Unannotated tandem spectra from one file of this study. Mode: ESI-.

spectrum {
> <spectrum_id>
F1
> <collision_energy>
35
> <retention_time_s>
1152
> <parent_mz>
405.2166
#mass,INTENSITY
387.205,199
347.242,126
347.206,188
346.193,223
345.190,999
229.168,290
229.041,141
193.055,171
175.043,119
149.150,127
}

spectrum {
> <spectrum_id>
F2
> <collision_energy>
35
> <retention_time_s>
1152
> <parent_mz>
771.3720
#mass,INTENSITY
713.357,33
447.162,143
426.182,151
425.178,999
403.145,60
397.181,33
373.095,27
345.181,63
}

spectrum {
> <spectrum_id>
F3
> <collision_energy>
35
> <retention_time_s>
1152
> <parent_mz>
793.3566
#mass,INTENSITY
775.258,21
448.165,140
447.162,999
425.178,60
397.182,23
}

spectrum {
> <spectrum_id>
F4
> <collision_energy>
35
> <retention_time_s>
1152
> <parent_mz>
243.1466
#mass,INTENSITY
226.138,13
225.134,135
200.156,115
199.152,999
183.120,57
182.144,19
181.140,177
174.972,11
163.055,19
}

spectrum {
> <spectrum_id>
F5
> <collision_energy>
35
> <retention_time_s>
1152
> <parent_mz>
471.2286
#mass,INTENSITY
453.215,115
411.201,27
295.179,56
268.098,69
267.094,999
250.085,26
249.082,410
231.069,41
221.136,34
177.142,139
}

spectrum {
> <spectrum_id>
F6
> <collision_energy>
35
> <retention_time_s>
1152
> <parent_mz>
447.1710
#mass,INTENSITY
429.158,162
403.176,29
387.144,188
385.164,59
367.153,47
289.135,30
272.126,113
271.122,999
197.027,37
135.059,54
}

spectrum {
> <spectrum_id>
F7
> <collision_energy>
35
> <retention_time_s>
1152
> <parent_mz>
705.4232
#mass,INTENSITY
661.428,14
648.415,227
647.411,999
604.385,30
603.381,157
}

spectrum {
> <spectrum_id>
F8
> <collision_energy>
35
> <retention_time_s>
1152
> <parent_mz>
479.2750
#mass,INTENSITY
461.262,672
419.083,271
391.086,460
363.089,228
361.237,234
348.096,186
347.093,999
303.153,280
193.055,410
184.973,218
}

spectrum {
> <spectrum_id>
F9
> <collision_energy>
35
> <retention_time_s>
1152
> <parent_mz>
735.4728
#mass,INTENSITY
735.471,999
691.441,6
447.172,31
}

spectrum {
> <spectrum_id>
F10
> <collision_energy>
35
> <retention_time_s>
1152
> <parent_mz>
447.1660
#mass,INTENSITY
429.153,146
403.172,29
387.139,188
385.159,53
367.148,50
289.130,30
272.121,112
271.117,999
197.022,35
135.054,45
}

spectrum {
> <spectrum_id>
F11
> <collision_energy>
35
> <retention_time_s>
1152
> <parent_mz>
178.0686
#mass,INTENSITY
135.090,10
134.102,999
}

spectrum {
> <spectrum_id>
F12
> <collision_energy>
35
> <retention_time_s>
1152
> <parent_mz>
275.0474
#mass,INTENSITY
196.086,94
196.024,19
195.083,999
155.014,58
137.035,19
}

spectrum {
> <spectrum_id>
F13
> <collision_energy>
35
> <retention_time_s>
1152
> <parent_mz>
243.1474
#mass,INTENSITY
226.139,12
225.135,126
200.157,115
199.153,999
183.120,26
182.144,14
181.141,133
174.973,11
163.056,11
}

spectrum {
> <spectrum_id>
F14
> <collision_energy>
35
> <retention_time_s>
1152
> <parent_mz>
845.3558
#mass,INTENSITY
448.166,143
447.162,999
397.180,13
271.114,20
}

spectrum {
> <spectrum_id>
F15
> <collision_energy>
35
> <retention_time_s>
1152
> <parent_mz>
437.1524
#mass,INTENSITY
420.211,37
401.115,36
392.061,113
262.171,71
262.107,126
261.139,32
261.103,999
261.069,34
193.055,69
175.043,204
}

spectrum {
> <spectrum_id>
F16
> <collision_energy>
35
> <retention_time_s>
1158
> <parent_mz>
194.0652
#mass,INTENSITY
150.979,78
150.004,999
}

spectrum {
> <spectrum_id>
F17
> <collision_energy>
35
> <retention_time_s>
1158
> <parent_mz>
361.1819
#mass,INTENSITY
344.172,108
343.169,999
301.155,334
285.158,318
185.133,238
175.038,304
167.121,101
157.026,151
141.139,103
113.032,465
}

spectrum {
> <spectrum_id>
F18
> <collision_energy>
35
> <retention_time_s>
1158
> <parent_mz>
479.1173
#mass,INTENSITY
461.107,26
415.197,18
411.202,17
304.088,84
303.163,23
303.085,999
281.102,18
259.095,18
201.053,17
175.024,17
}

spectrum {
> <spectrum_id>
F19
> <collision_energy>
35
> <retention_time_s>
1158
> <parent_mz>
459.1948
#mass,INTENSITY
284.151,111
283.147,999
240.157,15
239.153,111
193.055,107
175.043,49
}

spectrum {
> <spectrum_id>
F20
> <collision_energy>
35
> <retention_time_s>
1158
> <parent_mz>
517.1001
#mass,INTENSITY
420.135,94
419.132,643
398.153,150
397.150,999
342.070,96
341.196,121
341.067,966
294.974,947
232.973,182
175.024,109
}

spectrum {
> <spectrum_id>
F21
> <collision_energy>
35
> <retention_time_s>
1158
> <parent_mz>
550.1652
#mass,INTENSITY
533.157,171
532.154,999
482.247,68
481.243,148
469.161,135
468.158,710
432.137,146
374.133,408
358.137,85
180.082,82
}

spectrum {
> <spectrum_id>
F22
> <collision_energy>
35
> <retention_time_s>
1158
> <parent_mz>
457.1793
#mass,INTENSITY
282.135,110
281.131,999
238.141,14
237.137,90
193.055,217
175.043,98
}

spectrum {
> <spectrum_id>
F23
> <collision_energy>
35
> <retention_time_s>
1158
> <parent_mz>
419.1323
#mass,INTENSITY
393.152,47
375.142,172
243.160,31
242.997,18
237.061,119
198.010,41
197.006,999
175.024,26
154.996,110
153.016,35
}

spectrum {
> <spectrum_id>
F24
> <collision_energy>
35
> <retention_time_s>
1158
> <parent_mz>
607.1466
#mass,INTENSITY
540.252,76
539.248,385
431.114,508
431.039,100
397.150,193
385.020,743
343.010,121
323.020,131
269.009,163
187.007,999
}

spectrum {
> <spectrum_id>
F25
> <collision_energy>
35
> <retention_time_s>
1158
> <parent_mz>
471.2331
#mass,INTENSITY
453.219,263
411.204,146
399.279,123
361.090,169
360.082,162
295.183,232
277.170,102
267.099,999
249.087,382
177.147,138
}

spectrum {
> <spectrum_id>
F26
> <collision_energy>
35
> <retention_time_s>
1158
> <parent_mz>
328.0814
#mass,INTENSITY
285.141,53
283.113,32
269.058,39
268.054,429
249.120,113
249.101,30
248.117,999
189.094,33
188.090,290
182.031,24
}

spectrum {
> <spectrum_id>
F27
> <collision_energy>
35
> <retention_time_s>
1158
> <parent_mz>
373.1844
#mass,INTENSITY
355.172,625
329.190,235
311.178,348
241.148,252
198.139,87
197.135,999
193.052,113
175.040,331
153.141,144
113.034,380
}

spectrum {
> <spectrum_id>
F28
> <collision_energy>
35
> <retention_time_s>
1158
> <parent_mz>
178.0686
#mass,INTENSITY
133.962,424
133.958,999
77.054,13
}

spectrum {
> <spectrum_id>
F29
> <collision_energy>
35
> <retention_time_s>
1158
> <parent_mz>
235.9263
#mass,INTENSITY
209.020,69
209.008,129
193.082,42
191.078,50
191.067,82
155.014,98
146.928,107
116.926,150
116.069,56
101.939,999
}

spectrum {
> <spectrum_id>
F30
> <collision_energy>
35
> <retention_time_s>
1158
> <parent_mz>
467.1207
#mass,INTENSITY
430.092,31
421.094,60
407.981,51
398.826,18
348.174,133
347.171,999
325.902,30
291.122,45
254.856,25
175.024,21
}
